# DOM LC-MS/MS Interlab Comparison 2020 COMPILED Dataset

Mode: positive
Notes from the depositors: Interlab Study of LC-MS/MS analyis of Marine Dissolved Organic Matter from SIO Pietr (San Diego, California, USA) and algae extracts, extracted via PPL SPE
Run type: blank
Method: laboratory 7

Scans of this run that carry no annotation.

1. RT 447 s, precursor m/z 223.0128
[(81.070,2) / (83.050,2) / (95.086,3) / (107.086,4) / (119.086,3) / (121.065,2) / (121.101,3) / (135.081,4) / (135.117,2) / (149.061,4) / (149.096,3) / (158.970,2) / (163.076,4) / (163.112,3) / (176.981,50) / (177.091,3) / (177.127,3) / (181.986,2) / (194.991,30) / (199.997,100) / (205.121,4) / (218.007,4) / (223.012,4)]

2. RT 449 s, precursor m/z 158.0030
[(78.998,2) / (97.008,27) / (106.992,13) / (120.024,3) / (125.003,100) / (130.008,2) / (134.973,3) / (148.019,13)]

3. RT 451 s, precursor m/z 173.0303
[(90.904,4) / (99.004,8) / (122.019,52) / (132.004,4) / (145.035,6) / (149.941,16) / (150.014,100) / (167.951,6) / (173.030,12)]

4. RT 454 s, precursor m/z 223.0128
[(81.071,2) / (93.070,3) / (95.086,3) / (97.065,2) / (107.086,3) / (119.086,2) / (121.065,2) / (121.101,3) / (135.080,6) / (145.101,3) / (149.060,3) / (149.096,3) / (158.970,2) / (163.075,4) / (163.112,3) / (176.981,56) / (177.091,4) / (177.127,3) / (181.985,2) / (194.991,31) / (199.997,100) / (205.122,3) / (218.007,4) / (223.012,4)]

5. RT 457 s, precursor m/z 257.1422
[(83.061,3) / (93.029,4) / (200.076,54) / (201.080,100) / (257.142,96)]

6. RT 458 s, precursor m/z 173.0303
[(90.904,5) / (99.004,8) / (122.020,48) / (131.930,2) / (132.004,5) / (145.036,4) / (149.941,16) / (150.014,100) / (167.951,5) / (173.030,10)]

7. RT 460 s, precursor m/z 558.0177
[(58.961,100) / (76.971,2) / (99.988,23) / (117.998,46) / (136.008,43) / (141.014,8) / (154.019,3) / (159.024,7) / (488.967,7) / (506.982,3) / (511.987,15) / (535.003,4)]

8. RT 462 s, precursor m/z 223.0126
[(81.071,2) / (95.086,3) / (107.086,3) / (109.065,2) / (121.065,2) / (121.101,3) / (123.081,2) / (135.081,4) / (149.059,3) / (149.096,4) / (158.970,2) / (159.117,2) / (163.076,5) / (163.112,3) / (176.981,47) / (177.091,3) / (177.127,2) / (181.986,2) / (194.991,31) / (199.997,100) / (205.086,2) / (205.123,3) / (218.007,3) / (223.012,4)]

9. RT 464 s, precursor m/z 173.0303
[(90.904,5) / (99.004,8) / (122.020,49) / (131.930,2) / (132.004,4) / (145.035,5) / (149.941,16) / (150.014,100) / (167.951,5) / (173.030,11)]

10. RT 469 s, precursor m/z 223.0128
[(81.070,3) / (93.070,3) / (95.086,3) / (107.086,4) / (121.101,3) / (135.081,4) / (145.101,3) / (149.023,2) / (149.060,3) / (149.096,3) / (163.075,5) / (163.112,2) / (176.981,56) / (177.091,3) / (177.127,3) / (181.986,2) / (194.991,29) / (195.102,2) / (199.997,100) / (205.086,3) / (205.123,3) / (218.007,3) / (223.013,4)]

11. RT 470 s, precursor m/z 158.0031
[(78.998,2) / (97.008,26) / (106.992,13) / (120.024,4) / (125.003,100) / (130.008,2) / (134.972,3) / (148.019,14)]

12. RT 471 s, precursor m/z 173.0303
[(90.904,4) / (99.004,9) / (122.019,50) / (132.003,4) / (145.035,5) / (149.941,14) / (150.014,100) / (167.951,6) / (173.030,13)]

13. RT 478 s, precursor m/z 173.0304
[(90.904,5) / (99.004,9) / (122.020,52) / (131.930,2) / (132.004,4) / (145.035,5) / (149.941,17) / (150.014,100) / (167.951,6) / (173.030,11)]

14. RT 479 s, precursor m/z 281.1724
[(82.946,1) / (84.960,3) / (171.063,40) / (173.078,1) / (206.966,1) / (216.951,4) / (234.962,13) / (251.181,1) / (257.978,2) / (281.172,100)]

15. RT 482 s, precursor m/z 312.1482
[(246.138,3) / (250.948,2) / (260.933,15) / (266.142,9) / (270.916,5) / (278.943,11) / (282.138,6) / (284.153,100) / (288.928,76) / (300.148,4) / (302.164,91) / (306.938,19) / (307.169,13) / (312.148,32)]

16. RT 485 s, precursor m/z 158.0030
[(57.071,2) / (78.998,3) / (97.008,27) / (102.092,8) / (106.992,14) / (120.024,4) / (125.003,100) / (130.008,2) / (134.972,3) / (148.019,14)]

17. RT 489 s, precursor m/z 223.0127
[(81.070,3) / (83.050,2) / (93.070,2) / (95.086,3) / (107.086,3) / (111.045,2) / (121.101,3) / (135.080,5) / (135.117,3) / (149.060,3) / (149.096,3) / (163.076,5) / (163.112,3) / (176.981,53) / (177.091,2) / (177.127,2) / (194.991,32) / (199.997,100) / (205.086,2) / (205.123,2) / (218.007,4) / (223.013,5)]

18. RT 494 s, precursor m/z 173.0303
[(90.904,4) / (99.004,8) / (122.019,50) / (131.930,2) / (132.003,4) / (145.035,6) / (149.941,14) / (150.014,100) / (167.951,4) / (173.030,12)]

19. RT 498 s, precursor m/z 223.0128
[(81.070,3) / (93.070,2) / (95.086,3) / (107.086,4) / (109.065,2) / (119.086,2) / (121.101,4) / (123.081,2) / (135.081,5) / (135.117,2) / (145.101,2) / (149.060,2) / (149.096,3) / (158.970,2) / (163.075,6) / (163.112,4) / (174.985,2) / (176.981,56) / (177.091,3) / (181.986,2) / (194.991,30) / (199.997,100) / (205.123,3) / (218.008,3) / (223.013,5)]

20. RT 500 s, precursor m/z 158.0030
[(78.997,2) / (97.008,26) / (102.092,3) / (106.992,13) / (120.024,4) / (125.003,100) / (130.008,3) / (134.972,3) / (148.019,14)]

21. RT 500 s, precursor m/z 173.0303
[(90.904,4) / (99.004,8) / (122.019,49) / (131.930,2) / (132.003,4) / (145.035,5) / (149.941,15) / (150.014,100) / (167.951,5) / (173.030,13)]

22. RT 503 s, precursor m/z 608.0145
[(58.961,100) / (99.987,24) / (117.998,42) / (136.008,24) / (141.014,5) / (159.024,4) / (538.968,7) / (556.974,3) / (561.982,10)]

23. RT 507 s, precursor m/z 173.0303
[(90.904,3) / (99.004,9) / (122.020,49) / (132.004,4) / (145.035,5) / (149.941,13) / (150.014,100) / (167.951,5) / (173.030,12)]

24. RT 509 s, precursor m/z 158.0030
[(78.998,2) / (97.008,24) / (102.092,3) / (106.992,12) / (120.024,3) / (125.003,100) / (130.008,3) / (134.972,4) / (148.019,15)]

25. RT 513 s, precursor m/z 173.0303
[(90.904,4) / (99.004,7) / (122.019,51) / (132.004,4) / (145.035,6) / (149.941,13) / (150.014,100) / (167.951,4) / (173.030,13)]

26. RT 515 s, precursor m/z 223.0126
[(81.070,5) / (93.070,3) / (95.086,3) / (107.086,3) / (109.065,2) / (121.065,3) / (121.102,3) / (135.081,4) / (135.117,3) / (149.060,3) / (149.097,3) / (163.075,6) / (163.112,4) / (176.981,53) / (177.091,3) / (177.128,4) / (181.986,2) / (194.991,30) / (199.997,100) / (205.086,3) / (205.122,4) / (218.007,4) / (223.013,5)]

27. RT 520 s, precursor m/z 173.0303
[(90.904,4) / (99.004,8) / (122.020,50) / (131.930,2) / (132.004,4) / (145.035,6) / (149.941,14) / (150.014,100) / (167.951,5) / (173.030,14)]

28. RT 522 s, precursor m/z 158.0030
[(78.997,3) / (97.008,27) / (102.092,3) / (106.992,13) / (120.024,4) / (125.003,100) / (130.008,3) / (134.972,5) / (148.019,17)]

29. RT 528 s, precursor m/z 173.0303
[(90.904,4) / (99.004,9) / (122.020,50) / (132.004,4) / (145.035,6) / (149.941,14) / (150.014,100) / (167.951,4) / (173.030,12)]

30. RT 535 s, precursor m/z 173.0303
[(90.904,4) / (99.004,8) / (122.019,49) / (131.930,2) / (132.004,5) / (145.035,6) / (149.941,13) / (150.014,100) / (167.951,4) / (173.030,14)]

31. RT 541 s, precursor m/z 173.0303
[(90.904,3) / (99.004,9) / (122.020,49) / (132.004,4) / (145.035,6) / (149.941,13) / (150.014,100) / (167.951,4) / (173.030,14)]

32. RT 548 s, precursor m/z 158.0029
[(78.998,2) / (97.008,26) / (98.061,2) / (102.092,3) / (106.992,13) / (120.024,5) / (125.003,100) / (130.008,3) / (134.972,6) / (148.019,19)]

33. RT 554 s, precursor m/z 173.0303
[(90.904,4) / (99.004,8) / (122.020,50) / (132.004,4) / (145.035,7) / (149.941,15) / (150.014,100) / (167.951,5) / (173.030,16)]

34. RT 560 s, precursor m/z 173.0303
[(90.904,4) / (99.004,8) / (122.019,51) / (132.003,4) / (145.035,7) / (149.941,13) / (150.014,100) / (167.951,4) / (173.030,17)]

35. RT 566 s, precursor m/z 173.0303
[(90.904,4) / (99.004,8) / (122.019,49) / (132.003,4) / (145.035,7) / (149.941,15) / (150.014,100) / (167.951,5) / (173.030,18)]

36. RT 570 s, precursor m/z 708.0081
[(58.961,100) / (94.982,2) / (99.987,9) / (105.996,2) / (117.998,21) / (136.008,19) / (141.014,3) / (159.024,4) / (247.832,2) / (382.847,2) / (638.958,6) / (656.972,3) / (661.970,6)]

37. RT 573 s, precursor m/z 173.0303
[(90.904,4) / (99.004,8) / (122.020,50) / (132.004,4) / (145.035,8) / (149.941,13) / (150.014,100) / (167.951,4) / (173.030,18)]

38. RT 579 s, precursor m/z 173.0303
[(90.904,5) / (99.004,8) / (122.020,49) / (131.930,2) / (132.004,4) / (145.035,8) / (149.941,17) / (150.014,100) / (167.951,6) / (173.030,19)]

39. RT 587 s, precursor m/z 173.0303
[(90.904,5) / (99.004,8) / (122.020,49) / (131.930,2) / (132.004,5) / (145.035,9) / (149.941,19) / (150.014,100) / (167.951,7) / (173.030,20)]

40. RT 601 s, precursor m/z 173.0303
[(90.904,10) / (99.004,8) / (122.020,49) / (131.930,5) / (132.003,4) / (145.035,11) / (149.941,31) / (150.014,100) / (167.951,12) / (173.030,23)]

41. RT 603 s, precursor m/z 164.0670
[(72.938,5) / (82.014,7) / (90.948,3) / (100.025,80) / (113.964,14) / (118.035,100) / (123.041,20) / (131.974,21) / (136.046,2) / (141.051,30) / (154.990,8) / (164.069,7)]

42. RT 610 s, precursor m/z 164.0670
[(72.938,6) / (82.014,6) / (90.948,3) / (100.025,76) / (113.964,15) / (118.035,100) / (123.041,22) / (131.974,24) / (141.051,29) / (154.990,9) / (159.062,3) / (164.068,7)]

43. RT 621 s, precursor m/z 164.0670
[(72.938,10) / (82.014,7) / (90.948,5) / (100.025,75) / (108.959,3) / (113.964,24) / (118.035,100) / (123.041,21) / (131.975,39) / (141.051,30) / (154.990,14) / (164.069,7)]

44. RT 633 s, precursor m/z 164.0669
[(72.938,23) / (82.014,7) / (90.948,12) / (100.025,74) / (108.959,7) / (113.964,54) / (118.035,100) / (123.041,23) / (131.974,91) / (135.104,2) / (141.051,33) / (149.985,2) / (154.990,34) / (164.069,8)]

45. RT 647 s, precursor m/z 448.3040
[(90.977,2) / (107.967,1) / (356.292,38) / (402.298,41) / (402.353,1) / (448.303,100)]

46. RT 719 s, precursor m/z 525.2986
[(146.974,2) / (172.006,2) / (196.006,3) / (392.263,3) / (405.270,6) / (408.257,12) / (410.272,100) / (433.264,14) / (438.266,42) / (451.302,8) / (479.288,3)]

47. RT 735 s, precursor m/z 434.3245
[(56.920,2) / (57.918,2) / (70.017,2) / (71.086,3) / (99.049,2) / (114.842,2) / (129.987,2) / (134.080,2) / (388.316,64) / (388.356,8) / (389.213,10) / (391.230,23) / (393.245,43) / (409.240,6) / (411.255,41) / (432.256,6) / (434.324,100)]

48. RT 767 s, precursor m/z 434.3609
[(71.086,5) / (93.002,2) / (112.873,2) / (129.988,2) / (388.316,25) / (388.355,85) / (411.272,5) / (434.366,100)]

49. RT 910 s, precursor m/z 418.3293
[(53.069,2) / (90.978,2) / (115.142,2) / (126.848,2) / (129.988,3) / (186.085,2) / (240.989,2) / (338.769,2) / (350.343,16) / (372.324,53) / (413.347,4) / (418.330,100)]

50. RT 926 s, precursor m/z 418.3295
[(69.995,4) / (69.999,5) / (145.962,2) / (225.885,1) / (233.062,2) / (350.343,15) / (372.280,3) / (372.324,42) / (413.355,3) / (418.330,100)]

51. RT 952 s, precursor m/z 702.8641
[(89.060,3) / (90.977,41) / (133.086,2) / (158.964,46) / (226.952,100) / (294.939,6) / (362.926,21) / (430.916,7)]
